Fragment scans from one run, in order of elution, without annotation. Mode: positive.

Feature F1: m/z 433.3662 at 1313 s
57.0420	42
68.9620	31
71.0180	46
85.0270	31
97.0990	37
111.1261	33
119.1090	54
120.1130	26
149.0221	26
150.9921	36
167.0700	100
168.0891	22
191.0420	15
415.3521	15

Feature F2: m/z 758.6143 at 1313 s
95.0591	2
184.0591	42
247.2701	2
265.2500	9
338.9590	3
339.3720	100
340.1750	2
381.3120	10
399.2981	6
603.6050	72
621.5570	2
663.6160	4

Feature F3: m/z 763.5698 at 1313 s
339.2680	4
361.2730	3
365.2101	41
421.3120	31
643.5021	33
703.2321	3
703.6450	100

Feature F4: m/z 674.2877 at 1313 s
69.0900	11
81.0730	16
83.0220	17
95.0980	16
109.1440	13
135.0410	11
152.1501	13
184.0381	76
266.2821	14
267.3160	10
292.3060	100
310.2761	44
375.9960	32
419.9760	18

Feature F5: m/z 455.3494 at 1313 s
56.9070	27
81.0810	35
83.0730	17
95.0660	18
109.0630	25
123.0390	54
124.0320	26
149.0541	19
167.1660	23
231.1351	100
239.1620	44
258.2180	14
315.0771	15
399.1130	33

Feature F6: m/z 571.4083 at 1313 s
67.0270	7
71.1020	11
94.9870	17
96.9960	10
111.1371	8
123.1481	10
125.0571	85
146.8311	7
184.1120	9
273.1251	6
459.2990	20
469.3921	100
500.2071	6
515.3790	18

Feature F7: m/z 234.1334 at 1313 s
44.9411	19
55.0681	9
57.0180	13
82.9990	9
88.9800	11
93.0860	7
101.0640	10
111.1280	50
128.9980	12
155.0780	72
173.1810	100
178.1510	7
199.1800	16
217.0470	93

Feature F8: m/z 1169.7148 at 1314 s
121.9860	14
236.2590	21
255.8700	16
264.3270	100
265.3340	31
273.9411	17
283.3000	19
518.3780	36
520.6660	43
537.4330	64
538.2850	13
538.6110	22
662.3000	14
842.8320	14

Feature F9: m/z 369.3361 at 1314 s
56.9790	18
70.9321	14
72.9620	9
81.0831	6
91.0060	9
95.1031	8
99.0390	19
127.1190	9
149.0811	91
167.0170	76
225.0670	10
281.0720	21
299.1320	100
327.1360	44

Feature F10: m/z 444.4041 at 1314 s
57.0081	8
121.1460	6
139.0990	15
185.1190	31
202.7630	4
203.1411	100
315.2500	3

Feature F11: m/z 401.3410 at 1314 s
56.9551	48
68.9980	19
70.9461	37
81.0201	28
83.0860	24
95.1190	52
97.0441	27
109.0960	29
111.0590	17
117.0411	57
123.1010	23
149.0820	39
165.0571	56
401.3401	100

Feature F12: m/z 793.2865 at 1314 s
68.9930	23
71.0761	5
81.0161	4
84.0120	5
86.0411	100
87.0571	10
95.0570	4
112.0810	4
129.9740	15
216.2690	6
521.8240	3
522.1950	3
546.1620	10
590.1010	5

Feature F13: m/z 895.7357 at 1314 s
84.1141	3
165.2100	5
184.0970	12
201.0590	4
266.9971	2
429.2590	3
430.4330	12
431.5010	3
449.4271	100
449.9290	4
469.4740	4
482.0970	3
571.3521	3
638.4940	3

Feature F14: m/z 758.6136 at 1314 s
95.0540	3
183.9980	100
264.2551	4
265.2000	5
266.2390	4
282.2130	5
339.3390	37
340.3190	50
341.3300	27
382.2340	7
383.2940	4
603.5550	3
604.5390	13
605.6000	55

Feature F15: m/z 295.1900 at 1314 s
56.9501	13
71.0551	10
72.9741	22
81.0691	3
83.1130	3
85.0650	4
91.0861	22
95.0000	5
221.1670	5
225.1060	100
226.9841	18
228.9780	6
249.1400	4
277.2990	4

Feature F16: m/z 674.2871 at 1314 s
81.0380	29
95.1040	35
184.0791	100
355.7970	25
376.0350	67
383.8120	47
398.7751	22
419.9070	63
420.2820	23
425.9810	24
467.6900	21
509.9800	59
524.8181	25
551.9230	72

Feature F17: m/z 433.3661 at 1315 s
56.9990	46
69.0520	33
71.0481	54
83.0551	48
85.0241	40
97.1020	36
111.0540	35
119.0970	34
120.0671	32
123.1230	50
151.0040	34
167.0390	100
168.0341	53
202.1160	60

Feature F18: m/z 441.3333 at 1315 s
57.0490	24
71.0411	12
81.0431	13
95.1060	16
99.0080	100
109.1160	17
135.1250	9
158.9300	29
181.0740	14
265.2950	17
315.0341	13
352.0920	48
381.2761	28
385.2580	26

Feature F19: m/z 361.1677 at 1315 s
81.0061	15
198.0100	12
212.9801	13
214.0540	38
228.9670	72
229.9710	100
232.1010	14
247.0650	13
248.0150	15
279.9980	33
294.9700	14
295.9901	40
327.2531	33
334.0760	12

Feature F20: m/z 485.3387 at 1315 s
60.0300	42
80.9270	14
88.0260	8
97.0240	10
101.9961	17
153.0390	9
345.2710	13
373.2161	13
374.2231	17
379.1070	8
386.3120	9
429.4320	15
430.2881	100
468.3850	20

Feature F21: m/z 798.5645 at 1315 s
104.0330	3
124.9830	2
146.9960	12
184.0081	100
184.9820	4
595.5350	7
600.1020	3
617.5490	70
618.3410	3
741.1821	2
741.5540	18

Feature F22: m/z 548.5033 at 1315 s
81.0870	8
83.0310	7
85.1080	17
95.0750	13
102.0900	100
103.1131	36
123.1120	11
137.0071	7
151.0600	9
437.1590	18
451.3260	9
493.2820	49
513.5060	12
531.4260	17

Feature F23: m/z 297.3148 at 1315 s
54.9540	49
57.0241	100
69.0461	51
71.0220	30
72.9621	29
81.0020	32
83.0630	39
91.0021	24
97.1190	36
133.0830	21
225.0630	42
226.0620	22
227.0421	96
282.9730	34

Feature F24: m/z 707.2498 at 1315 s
71.0061	4
122.8770	3
135.0130	3
183.9990	29
230.1891	100
237.1570	3
361.0510	4
378.9170	3
414.4080	3
524.4830	7
689.5161	10
690.1970	19
690.5220	4
693.1451	4

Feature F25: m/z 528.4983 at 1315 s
68.9510	5
85.0540	11
102.0891	100
104.0530	54
111.0980	6
184.0690	61
228.1791	5
359.2661	6
415.3230	12
416.3170	37
471.2680	9
472.3270	60
475.2350	5
510.5421	18

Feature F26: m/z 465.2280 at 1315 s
71.0310	5
95.0050	6
123.1140	4
149.0880	4
164.9740	5
353.1390	19
360.0340	8
361.0190	6
362.0590	18
405.3290	4
409.3600	100
430.4150	12
432.1261	8
447.4530	7

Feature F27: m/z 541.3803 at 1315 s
340.3630	3
341.2801	6
373.1690	4
429.2990	46
485.3810	100

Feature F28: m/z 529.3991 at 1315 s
86.0940	5
184.0591	100
258.1460	2
346.3660	2
473.3740	4
511.4490	21

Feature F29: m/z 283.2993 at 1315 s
54.9851	29
56.9441	19
69.0051	28
71.0660	8
81.0311	2
83.0841	25
85.0650	6
88.0490	38
95.1230	4
97.0670	19
109.0721	2
111.1050	5
121.1301	3
142.0730	100

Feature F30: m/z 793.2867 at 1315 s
69.0021	23
70.0730	6
71.0811	5
83.9290	4
86.0411	100
87.0461	29
97.0900	3
111.9920	4
130.0180	12
184.1440	14
546.9711	4
590.0510	4
591.1850	4
611.5701	11

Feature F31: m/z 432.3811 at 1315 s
57.0321	16
71.0901	15
85.0540	9
119.1111	100
135.0970	36
151.0630	14
165.0430	28
166.0430	29
167.0851	88
168.0880	39
179.0741	10
193.0620	13
207.0620	16
208.0380	13

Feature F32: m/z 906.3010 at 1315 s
109.1040	100
140.0070	11
148.8780	13
184.0731	50
225.0061	19
239.1640	13
284.9801	13
298.8730	17
299.2480	11
354.9610	59
359.0570	68
429.0580	15
589.7680	19
590.2270	41

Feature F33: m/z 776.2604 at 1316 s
68.0661	8
68.9901	26
83.9970	7
86.1211	100
130.0500	10
146.8701	8
184.1030	47
216.2601	16
384.7890	6
510.9861	8
542.9050	7
571.4920	7
593.5650	34
717.4951	11

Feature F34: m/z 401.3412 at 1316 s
54.9310	5
73.0300	6
91.0400	5
99.0110	100
149.0240	14
165.0320	4
167.0280	8
221.0880	26
225.0011	55
227.0110	8
239.0540	35
295.1090	31
299.0341	15
313.2200	13

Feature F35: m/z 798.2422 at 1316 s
86.1070	3
184.1111	100
184.8010	2
571.9780	42
572.6490	4
615.5660	2
660.4360	2

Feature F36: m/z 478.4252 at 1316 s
149.0270	38
165.0820	40
167.0480	27
221.0721	21
223.1420	22
225.0341	36
226.9180	31
238.8260	21
241.1010	31
297.1130	33
301.0570	47
371.1331	51
429.4330	70
478.4271	100

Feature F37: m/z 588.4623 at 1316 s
88.0330	17
123.0640	10
142.0280	100
163.0710	10
165.0120	43
184.0900	9
219.0780	9
347.1100	17
348.1030	31
429.3411	82
441.4271	9
458.3990	17
514.4090	13
570.4800	30

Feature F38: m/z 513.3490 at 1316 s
123.1370	2
345.0410	2
401.2010	25
453.1790	3
457.2350	100
467.3110	4

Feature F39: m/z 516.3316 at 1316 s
74.0650	6
85.0160	11
102.0850	83
119.1050	27
133.0720	8
262.2640	28
348.0540	10
355.2530	8
403.2380	28
404.2490	79
415.2521	7
459.3580	19
460.3280	100
481.4300	6

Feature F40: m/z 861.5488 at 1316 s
81.0540	13
95.0251	13
109.0031	21
173.0861	13
184.0350	19
260.9850	20
263.2640	18
265.2080	17
335.0070	29
337.2940	100
339.2610	55
593.5780	25
717.5361	21
776.5740	17

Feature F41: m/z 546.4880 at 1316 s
71.0240	8
83.0841	16
85.1040	7
85.9891	8
100.0210	100
141.0371	9
146.9951	8
159.0691	7
177.1240	6
184.0980	50
291.1300	14
409.3271	6
487.3480	56
528.2650	15

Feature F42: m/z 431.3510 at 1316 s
56.9821	17
71.1021	16
151.0551	15
163.1290	11
164.1900	11
165.1150	63
166.1130	52
167.0600	100
177.0700	12
179.1380	13
193.1240	17
207.1490	22
221.1380	13
413.4060	10

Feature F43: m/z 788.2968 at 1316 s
81.0410	13
85.0861	22
95.0431	18
109.1431	13
123.0341	13
128.0990	47
184.0190	64
184.9740	9
197.1240	9
267.2990	88
292.2621	8
310.2921	100
315.3621	12
771.4310	10

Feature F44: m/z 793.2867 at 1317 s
69.1020	17
70.0570	5
85.0561	6
86.0430	100
87.0720	46
88.0321	12
112.0180	6
123.1220	5
130.0140	13
130.9920	6
184.0680	33
185.0570	8
612.4590	19
736.4360	17

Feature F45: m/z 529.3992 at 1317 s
80.9720	4
86.0970	4
104.0981	81
105.0630	21
127.0860	10
184.0220	100
185.0750	27
243.2041	3
258.0090	3
347.3940	2
369.2670	61
418.1310	4
474.4140	6
512.3690	31

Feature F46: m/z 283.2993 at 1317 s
55.9510	8
57.0460	22
58.0520	8
69.0250	37
70.0140	12
71.0270	14
83.9781	14
88.1190	64
89.0800	22
97.0920	22
98.1251	15
112.0391	6
142.0661	93
143.0970	100

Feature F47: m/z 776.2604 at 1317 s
69.0330	19
84.0280	10
86.0191	100
87.0970	22
130.0450	12
146.9510	24
184.0950	51
185.0680	10
239.2080	12
511.8910	16
572.5480	13
593.3600	14
594.5070	58
718.4940	23

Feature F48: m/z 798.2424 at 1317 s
86.0750	5
104.0550	4
184.0720	100
185.0181	16
469.2580	4
571.9050	17
572.3540	5
572.7050	4
573.0560	21
573.3961	2
661.5050	3
712.5290	3

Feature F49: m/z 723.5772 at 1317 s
81.0410	6
83.0140	8
95.0650	11
109.1080	6
111.0130	5
121.1340	7
123.0571	5
135.1480	7
184.1140	73
185.0890	15
247.2990	7
265.2371	23
381.3050	100
603.5391	26

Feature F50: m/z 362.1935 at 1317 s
81.0120	43
123.0370	13
147.0711	13
161.1591	14
163.0311	14
221.1200	15
228.9750	36
229.9410	30
232.0650	25
243.1541	14
280.2710	17
304.9330	17
327.3070	100
334.1400	23

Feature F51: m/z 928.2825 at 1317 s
184.0611	29
224.9900	26
286.0451	22
564.9770	38
617.5100	55
643.5760	26
656.9180	40
748.5660	25
770.0421	100
770.5260	42
800.5450	26
803.5070	29
821.0450	23
892.4891	22

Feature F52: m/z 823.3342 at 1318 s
84.0340	8
85.1121	38
100.0760	14
111.0101	6
116.0600	13
128.0390	100
184.0450	57
185.0210	10
267.2970	34
490.1090	16
534.1011	9
575.9880	14
588.1091	5
640.5300	17

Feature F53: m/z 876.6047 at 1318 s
87.0230	12
104.1120	13
184.0690	33
250.1990	31
272.3080	11
280.1671	11
305.8700	25
504.5040	20
516.5180	100
518.3910	12
534.5060	46
599.5120	97
693.5350	25
696.5980	19

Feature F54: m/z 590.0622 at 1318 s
61.9340	6
68.0260	14
69.0051	27
84.0080	4
85.9851	100
86.8770	3
112.1171	4
130.0390	27
357.8950	4
399.9250	3
441.8670	5
490.1090	7
522.0360	2
546.0081	7

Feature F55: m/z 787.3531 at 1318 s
86.0831	3
107.0070	2
184.0800	100
185.0480	17
186.0611	2
265.2241	4
266.2411	3
314.3820	35
769.5220	2
770.3411	6
770.7210	2

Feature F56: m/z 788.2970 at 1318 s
84.0861	8
85.0100	43
86.0700	14
95.0610	11
100.0880	10
128.1120	100
129.1010	28
184.0640	26
184.9710	8
267.3011	50
268.2921	58
310.2270	11
311.2780	33
589.1320	12

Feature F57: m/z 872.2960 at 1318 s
83.0900	21
97.0660	20
125.0810	15
154.0820	6
184.0060	100
185.0450	15
238.2630	5
294.3430	25
589.8710	99
590.2391	59
617.2681	6
633.8850	32
634.3331	11
828.2860	12

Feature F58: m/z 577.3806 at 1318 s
69.0181	3
95.0570	4
116.0200	5
183.9750	5
195.1010	3
279.3390	4
293.2160	4
409.1990	6
465.3100	100
521.2911	48
521.7571	4
541.3791	3
559.5530	9
560.3680	3

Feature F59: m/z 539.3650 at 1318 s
427.2730	15
483.4160	100

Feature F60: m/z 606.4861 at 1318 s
66.9540	16
84.1070	14
85.1200	53
96.0210	7
97.0150	8
100.0810	12
104.0971	100
124.9900	11
128.1160	77
184.0960	59
203.0860	7
494.4991	10
550.3140	24
588.2881	9

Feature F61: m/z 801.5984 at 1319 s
71.0000	2
86.0840	15
87.0800	3
147.0520	19
184.0701	67
596.4960	9
617.5230	13
618.4650	100
618.9960	7
742.5130	29

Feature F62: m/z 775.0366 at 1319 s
384.0421	37
398.6620	23
424.7591	24
425.8630	69
440.8021	39
467.8640	92
482.8750	39
509.9440	100
513.8630	64
526.0810	28
541.8851	83
577.9830	72
605.0210	59
715.0571	71

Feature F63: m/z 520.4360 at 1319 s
68.9490	8
74.0591	29
85.0970	15
102.1160	34
104.0420	80
105.1211	12
165.0111	8
184.0500	100
185.1050	42
409.1210	13
430.4061	25
461.0070	9
465.2910	53
503.4160	50

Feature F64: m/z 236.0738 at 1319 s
55.9580	23
57.0110	65
57.9050	18
77.0831	13
95.0260	41
102.0851	23
104.0441	15
104.9781	12
133.1441	19
140.9960	50
171.1690	11
179.0920	21
180.1830	49
219.1181	100

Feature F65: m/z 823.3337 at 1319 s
72.0770	8
85.0461	51
86.0500	14
99.9610	7
115.9930	10
128.0740	100
129.0631	30
184.0271	95
184.9440	9
268.2600	20
533.9081	10
641.5730	26
739.3091	8
773.3821	14

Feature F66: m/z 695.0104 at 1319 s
356.8860	9
384.2010	10
384.7500	27
413.7961	8
427.0271	16
441.7630	13
468.9910	33
483.8470	18
510.8980	58
525.9061	43
551.9280	8
553.0100	100
584.9650	34
588.7940	8

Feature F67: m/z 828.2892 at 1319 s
81.0310	6
123.0671	4
184.0740	25
555.9601	3
557.1340	4
570.0491	5
571.0190	5
599.1260	7
600.0731	7
627.9971	72
629.0891	100
629.7911	3
769.3590	3
811.3381	6

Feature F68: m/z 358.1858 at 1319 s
56.9920	7
81.0080	7
95.0540	4
99.0270	100
99.9790	36
148.9471	6
165.0670	19
177.0380	7
191.1420	6
205.1210	5
226.1371	7
269.2590	5
270.1560	15
303.1170	24

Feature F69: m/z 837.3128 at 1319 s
80.9500	33
86.1090	11
104.0570	14
122.9710	17
154.0640	100
184.0711	60
185.0370	12
240.0411	13
265.2331	31
292.2231	13
310.2711	11
352.8100	15
401.3040	13
802.6190	14

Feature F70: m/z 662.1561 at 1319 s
67.0160	22
81.0421	77
123.1271	51
166.0600	24
184.1320	100
202.1190	19
411.6590	14
412.0091	12
453.7730	25
468.7820	21
495.8810	23
510.9090	36
537.9130	49
619.9560	39

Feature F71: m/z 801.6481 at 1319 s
86.0900	14
87.0380	2
146.9870	21
184.0461	65
514.2910	3
596.5600	14
617.5380	13
618.5400	100
741.4590	2
742.4901	36
742.9661	2

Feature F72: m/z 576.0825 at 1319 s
72.0580	20
74.0260	39
102.0890	3
104.0610	6
115.9611	100
184.0121	9
384.9570	4
385.9910	3
464.2480	12
490.0500	29
520.3750	5
532.1740	14
533.8850	6
534.4481	4

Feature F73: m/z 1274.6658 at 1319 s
343.1320	13
461.1860	18
469.3840	100
518.8450	13
555.9420	13
570.1710	28
627.7090	32
628.0560	98
683.3780	18
802.7840	20
810.3030	13
828.4440	34
890.8260	11
909.6100	28

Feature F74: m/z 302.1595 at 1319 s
54.9380	8
56.9240	3
81.0370	3
99.1151	100
109.1130	2
123.1070	4
133.0301	3
141.0700	7
202.0000	3
213.1700	14
242.2341	2

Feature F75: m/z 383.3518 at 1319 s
56.9311	100
66.9620	79
71.0210	83
81.0701	49
85.0571	100
95.0770	82
97.0721	38
109.0631	42
113.0130	43
173.0630	58
187.1420	32
267.2220	30
327.2401	37
355.7600	43

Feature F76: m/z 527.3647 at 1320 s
85.1111	5
102.1251	64
104.0960	25
133.1621	4
184.0220	26
359.0751	5
360.2440	8
415.2881	27
416.1721	100
471.1010	4
471.4530	7
472.2661	99
472.9150	3
510.4220	7

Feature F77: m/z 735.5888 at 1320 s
85.9820	4
147.0491	5
168.0271	10
184.0621	39
184.9171	5
311.3151	4
368.3841	100
450.4180	3
457.3750	4
530.3650	3
552.5510	7
594.5511	3
676.5610	12
705.6670	6

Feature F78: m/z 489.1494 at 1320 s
74.0420	12
105.0201	35
118.9550	12
123.0561	30
149.0391	12
165.0660	9
321.1501	16
364.3300	11
377.1690	100
401.0590	22
411.0740	22
418.8060	14
433.3401	64
471.2360	9

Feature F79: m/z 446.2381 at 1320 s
57.0300	28
68.9920	32
83.1131	29
97.0800	27
98.9990	100
139.0730	60
140.0370	30
149.0530	25
165.0450	39
203.0650	32
204.0700	32
308.3021	41
359.9970	58
428.4730	36

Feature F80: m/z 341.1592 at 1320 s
54.9781	17
56.9911	11
71.0210	6
72.9601	55
81.0270	9
83.0460	4
85.0300	6
91.1031	52
95.0501	5
99.0630	100
229.1541	5
285.2500	6
323.2520	7
325.0730	22

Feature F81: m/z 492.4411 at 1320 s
73.9731	30
84.9781	6
96.9450	6
102.0370	100
123.1500	12
148.9860	11
165.1080	13
184.1760	8
202.0831	11
363.1920	27
419.2510	16
429.4140	22
436.4181	11
475.1800	10

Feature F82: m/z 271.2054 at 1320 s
57.0170	43
71.0540	20
80.9861	18
88.0650	44
95.0660	24
96.9380	23
99.0291	25
130.0880	31
142.0830	100
147.0380	28
159.0451	18
201.0740	22
229.0750	37
253.1260	18

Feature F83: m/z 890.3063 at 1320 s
104.0530	100
107.0190	47
133.0370	55
294.1530	50
458.9890	61
491.3300	52
589.6520	70
590.0211	56
590.7340	44
591.2720	53
668.6770	61
708.5010	61
716.2120	63
873.9230	44

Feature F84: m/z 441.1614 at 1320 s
56.9431	6
95.0380	11
99.0291	100
109.1190	5
121.1020	5
123.1360	5
159.0060	10
181.0240	8
265.3050	6
315.1430	11
341.4160	5
352.1010	38
381.3580	13
385.1861	7

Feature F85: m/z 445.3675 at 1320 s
56.9451	27
69.0611	31
71.0731	32
81.0920	28
83.1151	37
97.1200	33
111.1050	31
139.0320	100
149.0480	28
165.0611	44
203.0891	84
204.1710	39
307.3330	43
359.0100	45

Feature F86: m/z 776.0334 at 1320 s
68.9650	22
85.9730	66
384.9990	22
426.8000	62
468.8940	47
483.8060	34
510.9780	100
514.9670	35
542.9650	67
578.8961	52
593.5731	27
605.9901	32
715.9400	37
716.2881	21

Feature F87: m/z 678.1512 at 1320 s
68.9700	5
98.0461	6
126.0230	6
154.0370	100
184.1120	12
200.1790	4
384.7170	4
385.8460	7
427.7820	13
469.8370	11
484.9430	4
511.9500	15
526.7470	7
553.9941	26

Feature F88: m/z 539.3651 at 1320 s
102.0120	3
123.1200	13
133.0891	3
283.2040	12
299.1021	2
327.2281	2
366.3740	4
427.2740	8
428.2780	18
483.3800	14
483.9700	5
484.3521	100
487.3810	3

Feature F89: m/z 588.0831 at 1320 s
84.0061	90
128.0271	100
142.1090	12
165.0541	8
314.2821	6
370.8760	8
387.0270	4
397.7840	6
429.3530	8
429.8441	4
454.8170	6
482.0650	5
513.9980	4
544.1021	26

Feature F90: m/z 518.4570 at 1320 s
88.0220	42
100.0800	4
104.1420	17
117.0051	4
159.0240	100
184.0260	15
262.2290	4
264.2710	11
265.2510	5
381.3531	97
431.3051	3
459.2890	14
500.3700	4
518.4620	21

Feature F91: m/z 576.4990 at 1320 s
81.0330	11
86.0471	10
95.1221	18
102.0460	9
136.9760	9
184.0630	39
279.2070	33
405.2000	12
463.3871	10
464.3021	66
520.2490	17
559.3930	20
559.7270	9
576.4930	100

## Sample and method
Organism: Homo sapiens
Instrument: Orbitrap Eclipse
Sample: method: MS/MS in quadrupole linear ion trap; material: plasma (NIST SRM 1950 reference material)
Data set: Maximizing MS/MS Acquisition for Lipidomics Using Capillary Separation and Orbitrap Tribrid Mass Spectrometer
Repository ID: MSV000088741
